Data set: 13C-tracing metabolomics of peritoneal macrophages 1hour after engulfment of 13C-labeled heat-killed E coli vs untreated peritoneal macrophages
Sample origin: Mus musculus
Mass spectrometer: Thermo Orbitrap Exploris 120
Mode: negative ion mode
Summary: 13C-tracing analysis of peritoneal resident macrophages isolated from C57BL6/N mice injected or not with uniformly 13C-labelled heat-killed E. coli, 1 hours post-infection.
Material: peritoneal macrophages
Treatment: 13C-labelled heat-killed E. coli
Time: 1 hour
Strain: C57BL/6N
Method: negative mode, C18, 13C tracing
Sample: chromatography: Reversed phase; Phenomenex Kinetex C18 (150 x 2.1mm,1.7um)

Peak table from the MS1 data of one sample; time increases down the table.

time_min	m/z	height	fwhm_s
2.50	88.727	1.6e5	1
2.50	155.071	1.6e5	5
2.51	239.060	9.0e5	2
2.51	776.559	4.5e5	6
2.51	800.543	4.1e5	2
2.51	497.093	2.7e5	1
2.51	261.985	2.1e5	20
2.51	397.333	1.9e5	1
2.51	160.937	1.9e5	7
2.51	187.134	1.8e5	16
2.51	315.254	1.8e5	5
2.51	165.041	1.8e5	1
2.51	405.286	1.7e5	2
2.51	277.051	1.5e5	2
2.51	285.098	1.2e5	2
2.51	413.246	5.3e5	2
2.51	613.560	4.7e5	12
2.51	89.024	3.8e5	23
2.51	223.028	3.7e5	2
2.51	341.270	2.9e5	2
2.51	848.629	2.0e5	14
2.51	627.539	1.6e5	5
2.51	301.129	1.5e5	5
2.51	242.176	1.4e5	10
2.51	329.161	1.4e5	4
2.51	285.134	1.4e5	3
2.51	543.482	1.0e6	2
2.51	564.344	9.9e5	3
2.51	437.291	7.7e5	1
2.51	383.317	6.1e5	2
2.51	849.556	2.4e5	3
2.51	748.483	2.3e5	4
2.51	840.575	1.7e5	5
2.51	820.606	1.7e5	5
2.51	148.953	1.4e5	11
2.52	759.519	6.7e5	3
2.52	533.352	6.5e5	31
2.52	366.218	2.6e5	3
2.52	390.295	1.9e5	3
2.52	393.313	1.7e5	11
2.52	375.278	1.7e5	5
2.52	315.181	1.1e5	2
2.52	145.087	1.1e5	3
2.52	367.269	2.8e5	16
2.52	369.266	1.7e5	4
2.52	287.114	1.7e5	7
2.52	792.576	1.6e5	3
2.52	709.965	1.4e5	1
2.52	140.986	9.5e4	3
2.53	775.550	6.9e5	4
2.53	734.472	2.1e5	2
2.53	473.367	1.7e5	10
2.53	169.087	1.6e5	4
2.53	389.336	2.1e5	10
2.53	513.355	1.8e5	6
2.53	194.049	1.6e5	7
2.53	817.580	1.5e5	5
2.53	243.160	1.3e5	1
2.53	790.596	1.3e5	6
2.53	467.232	9.9e4	2
2.53	343.177	9.9e4	2
2.54	187.098	5.5e5	4
2.54	128.035	3.2e5	32
2.54	115.004	1.7e5	7
2.54	749.995	1.7e5	3
2.54	389.341	1.5e5	7
2.54	487.346	1.3e5	5
2.54	225.186	1.3e5	2
2.54	173.082	3.1e5	9
2.54	217.108	2.3e5	25
2.54	551.363	2.1e5	7
2.54	126.905	1.7e5	4
2.54	445.336	1.7e5	7
2.54	317.161	1.6e5	3
2.54	379.244	1.4e5	1
2.54	259.082	1.3e5	10
2.55	341.306	1.9e5	1
2.55	752.558	1.8e5	6
2.55	764.543	1.1e5	1
2.55	79.957	5.9e5	2
2.55	91.618	5.6e5	2
2.55	285.244	3.2e5	3
2.55	243.124	2.2e5	12
2.55	271.119	2.1e5	18
2.55	916.613	2.0e5	2
2.55	547.422	1.8e5	8
2.55	175.061	1.5e5	4
2.55	723.497	1.5e5	7
2.55	612.386	1.5e5	8
2.55	315.254	1.1e5	2
2.55	829.570	9.4e5	2
2.55	377.300	5.9e5	2
2.55	277.217	5.9e5	2
2.55	923.474	2.3e5	2
2.55	72.993	1.8e5	12
2.55	178.067	1.4e5	4
2.55	313.129	1.1e5	4
2.56	314.168	1.7e5	13
2.56	763.589	1.6e5	6
2.56	776.577	6.2e5	2
2.56	413.291	3.6e5	2
2.56	774.568	2.5e5	3
2.56	99.045	1.8e5	7
2.56	313.275	1.6e5	3
2.56	229.144	1.3e5	2
2.57	766.539	7.9e5	32
2.57	756.518	3.3e5	2
2.57	367.269	3.1e5	4
2.57	143.035	2.2e5	16
2.57	355.286	2.0e5	2
2.57	66.010	1.4e5	5
2.57	285.098	1.3e5	3
2.57	363.210	6.5e5	2
2.57	785.534	2.6e5	2
2.57	775.572	2.1e5	2
2.57	249.078	1.7e5	3
2.57	373.187	1.5e5	3
2.57	98.025	1.4e5	5
2.57	215.129	1.4e5	4
2.58	171.103	9.3e5	2
2.58	297.244	5.5e5	2
2.58	901.604	2.9e5	1
2.58	238.092	2.7e5	17
2.58	718.482	2.2e5	4
2.58	243.087	2.2e5	19
2.58	785.557	2.0e5	3
2.58	227.129	1.8e5	6
2.58	460.355	1.5e5	3
2.58	294.183	1.4e5	2
2.58	398.258	1.2e5	3
2.58	265.143	1.1e5	5
2.58	791.576	2.1e5	2
2.58	569.497	2.0e5	1
2.58	744.549	2.0e5	3
2.58	199.098	1.8e5	18
2.58	381.260	1.5e5	3
2.58	455.267	1.2e5	2
2.58	128.933	1.0e5	2
2.59	239.202	5.4e5	2
2.59	895.571	2.5e5	4
2.59	814.560	1.8e5	18
2.59	243.160	1.5e5	2
2.59	788.568	1.3e5	2
2.59	389.326	8.3e5	4
2.59	786.508	7.4e5	2
2.59	330.292	2.3e5	15
2.59	820.607	1.6e5	3
2.59	466.310	1.5e5	7
2.59	433.336	1.5e5	3
2.59	279.127	1.4e5	2
2.59	257.140	1.4e5	4
2.59	823.579	1.3e5	5
2.59	501.434	1.3e5	2
2.59	169.087	1.2e5	5
2.59	271.192	1.2e5	3
2.60	849.565	1.0e6	2
2.60	795.518	7.9e5	2
2.60	215.056	2.2e5	11
2.60	764.544	2.1e5	2
2.60	369.301	1.5e5	4
2.60	405.286	1.4e5	3
2.60	201.113	2.1e5	5
2.60	727.548	1.6e5	6
2.60	674.485	1.1e5	3
2.60	329.288	1.0e6	26
2.60	97.328	4.2e5	7
2.60	767.543	4.1e5	11
2.60	618.485	2.3e5	4
2.60	728.524	1.8e5	5
2.60	513.365	1.6e5	10
2.60	481.302	1.6e5	6
2.60	817.580	1.3e5	2
2.60	229.145	1.1e5	3
2.61	737.537	4.6e5	6
2.61	389.331	4.4e5	17
2.61	864.591	2.7e5	4
2.61	175.874	1.9e5	4
2.61	424.273	1.9e5	5
2.61	127.001	1.8e5	4
2.61	229.072	1.6e5	14
2.61	173.118	1.5e5	3
2.61	505.375	1.4e5	3
2.61	478.294	1.4e5	3
2.61	512.290	1.3e5	4
2.61	185.046	1.3e5	2
2.61	401.141	1.1e5	2
2.61	389.296	9.8e5	11
2.61	79.957	6.5e5	2
2.61	397.333	1.7e5	3
2.61	905.541	1.4e5	3
2.61	844.608	1.1e5	1
2.62	459.351	4.3e5	14
2.62	501.398	2.1e5	10
2.62	451.325	1.9e5	5
2.62	160.937	1.8e5	3
2.62	777.565	1.8e5	4
2.62	526.203	1.7e5	4
2.62	539.326	1.6e5	2
2.62	862.585	1.6e5	2
2.62	126.905	1.4e5	4
2.62	672.498	1.3e5	2
2.62	486.274	1.1e5	3
2.62	241.072	4.4e5	2
2.62	353.306	3.2e5	1
2.62	375.278	1.9e5	3
2.62	409.332	1.8e5	2
2.62	419.152	1.8e5	2
2.62	725.532	1.8e5	9
2.62	255.197	1.8e5	6
2.62	84.009	1.3e5	2
2.62	533.393	1.3e5	6
2.63	227.015	2.1e5	15
2.63	538.387	1.9e5	2
2.63	301.166	9.6e4	1
2.63	389.326	7.7e5	8
2.63	747.981	3.1e5	6
2.63	155.071	1.7e5	4
2.63	277.051	1.6e5	4
2.63	317.161	1.3e5	5
2.63	824.577	9.9e4	4
2.64	180.034	8.7e5	38
2.64	866.593	9.6e4	3
2.64	293.179	6.5e5	76
2.64	88.004	5.4e5	11
2.64	337.206	2.2e5	9
2.64	819.518	1.9e5	6
2.64	183.012	1.7e5	19
2.64	295.137	1.7e5	5
2.64	85.948	8.9e5	1
2.64	328.184	1.9e5	10
2.64	249.078	1.6e5	3
2.64	645.451	1.5e5	3
2.65	98.618	1.0e6	2
2.65	277.184	6.2e5	46
2.65	721.503	5.9e5	2
2.65	221.390	5.7e5	2
2.65	673.482	4.9e5	3
2.65	268.068	4.5e5	7
2.65	207.012	4.3e5	13
2.65	94.981	3.2e5	24
2.65	83.169	2.9e5	2
2.65	221.640	2.5e5	2
2.65	309.153	2.3e5	5
2.65	749.494	2.0e5	6
2.65	709.463	1.6e5	8
2.65	763.572	6.5e5	2
2.65	83.058	6.2e5	2
2.65	901.603	6.0e5	2
2.65	753.538	5.5e5	2
2.65	79.957	5.3e5	3
2.65	875.581	4.6e5	2
2.65	693.471	4.2e5	4
2.65	759.518	4.1e5	13
2.65	323.169	3.6e5	4
2.65	699.497	3.2e5	3
2.65	252.073	2.6e5	11
2.65	733.534	2.5e5	1
2.65	341.180	2.2e5	2
2.65	735.541	2.1e5	1
2.65	148.953	1.7e5	3
2.65	394.333	1.7e5	1
2.65	140.986	1.7e5	2
2.65	731.487	1.6e5	2
2.65	681.480	1.6e5	8
2.65	98.729	1.5e5	1
2.65	235.137	1.5e5	2
2.65	66.010	1.3e5	7
2.65	738.501	1.1e5	2
2.66	99.926	7.6e5	25
2.66	722.973	2.5e5	12
2.66	224.866	2.3e5	6
2.66	72.993	2.3e5	5
2.66	701.513	2.3e5	5
2.66	337.185	2.2e5	4
2.66	160.937	1.8e5	3
2.66	762.536	1.7e5	3
2.66	86.618	1.2e5	2
2.66	290.775	1.0e5	2
2.66	327.180	8.9e5	29
2.66	327.191	3.9e5	3
2.66	367.270	3.1e5	9
2.66	615.360	2.7e5	5
2.66	283.137	2.0e5	3
2.66	369.267	1.8e5	10
2.66	321.211	1.7e5	15
2.66	790.592	1.7e5	3
2.66	241.249	1.6e5	1
2.66	710.469	1.1e5	2
2.67	873.459	6.8e5	2
2.67	86.172	5.4e5	2
2.67	791.594	5.4e5	2
2.67	193.385	3.7e5	2
2.67	185.028	2.7e5	8
2.67	307.228	2.4e5	2
2.67	193.636	2.1e5	2
2.67	122.976	2.1e5	8
2.67	741.527	2.1e5	4
2.67	178.067	1.9e5	3
2.67	83.025	5.1e5	3
2.67	417.211	2.4e5	13
2.67	789.587	2.1e5	3
2.67	323.190	2.1e5	2
2.67	289.130	1.4e5	2
2.68	339.210	4.9e5	2
2.68	313.175	3.0e5	7
2.68	97.328	2.9e5	2
2.68	845.554	2.1e5	2
2.68	723.498	1.8e5	1
2.68	721.482	1.7e5	8
2.68	912.569	9.2e5	3
2.68	255.088	3.3e5	13
2.68	807.519	1.9e5	3
2.68	194.049	1.6e5	3
2.69	291.200	4.0e5	19
2.69	341.206	3.0e5	7
2.69	789.508	2.8e5	4
2.69	203.093	2.0e5	9
2.69	618.485	1.9e5	22
2.69	538.388	1.9e5	2
2.69	674.485	1.6e5	2
2.69	405.304	1.5e5	4
2.69	127.001	1.3e5	2
2.69	294.183	1.3e5	4
2.69	381.260	1.1e5	2
2.69	703.599	1.7e5	6
2.69	823.581	1.7e5	6
2.69	752.559	1.6e5	2
2.69	805.616	1.5e5	2
2.69	509.262	1.4e5	3
2.69	285.098	1.4e5	6
2.69	97.328	3.5e5	2
2.69	454.274	2.0e5	9
2.69	820.499	1.6e5	15
2.69	481.331	1.2e5	4
2.69	175.061	1.2e5	2
2.70	473.349	2.4e5	6
2.70	389.284	2.4e5	4
2.70	709.463	2.2e5	2
2.70	748.483	2.1e5	12
2.70	839.564	2.0e5	5
2.70	259.082	1.6e5	14
2.70	471.342	1.6e5	3
2.70	160.937	1.5e5	1
2.70	842.591	1.5e5	8
2.70	365.225	1.4e5	1
2.70	341.270	1.2e5	4
2.70	332.676	1.1e5	2
2.70	659.544	5.0e5	2
2.70	840.575	2.3e5	10
2.70	538.377	2.0e5	10
2.70	215.056	1.9e5	11
2.70	399.252	1.4e5	3
2.70	115.076	1.3e5	2
2.70	83.050	9.7e4	2
2.71	585.529	6.8e5	5
2.71	535.413	4.3e5	8
2.71	452.278	3.1e5	5
2.71	551.363	2.0e5	9
2.71	848.629	1.9e5	22
2.71	777.564	1.9e5	10
2.71	342.199	1.1e5	2
2.71	883.535	1.1e5	1
2.71	788.523	5.1e5	2
2.71	256.236	4.6e5	6
2.71	369.301	2.0e5	6
2.71	123.902	1.6e5	2
2.71	826.560	1.0e5	2
2.72	805.572	1.8e5	3
2.72	822.438	1.6e5	16
2.72	155.071	1.6e5	11
2.72	465.322	3.6e5	1
2.72	441.278	3.2e5	1
2.72	761.558	3.0e5	2
2.72	160.937	2.1e5	2
2.72	851.588	2.1e5	3
2.72	269.212	2.0e5	19
2.72	175.874	1.7e5	2
2.72	203.056	1.6e5	13
2.72	366.222	1.4e5	4
2.72	283.137	1.2e5	4
2.73	297.244	5.0e5	2
2.73	579.358	2.6e5	14
2.73	769.592	2.0e5	2
2.73	451.325	1.9e5	11
2.73	88.839	1.8e5	2
2.73	95.728	1.8e5	2
2.73	728.524	1.6e5	5
2.73	229.145	1.6e5	7
2.73	824.577	1.5e5	6
2.73	178.067	1.5e5	1
2.73	849.598	1.3e5	6
2.73	756.554	1.3e5	3
2.73	285.083	1.2e5	4
2.73	612.385	2.1e5	1
2.73	301.166	1.5e5	2
2.73	301.129	1.5e5	8
2.73	611.330	1.4e5	5
2.73	136.893	1.3e5	12
2.73	103.004	1.3e5	5
2.73	686.477	3.4e5	2
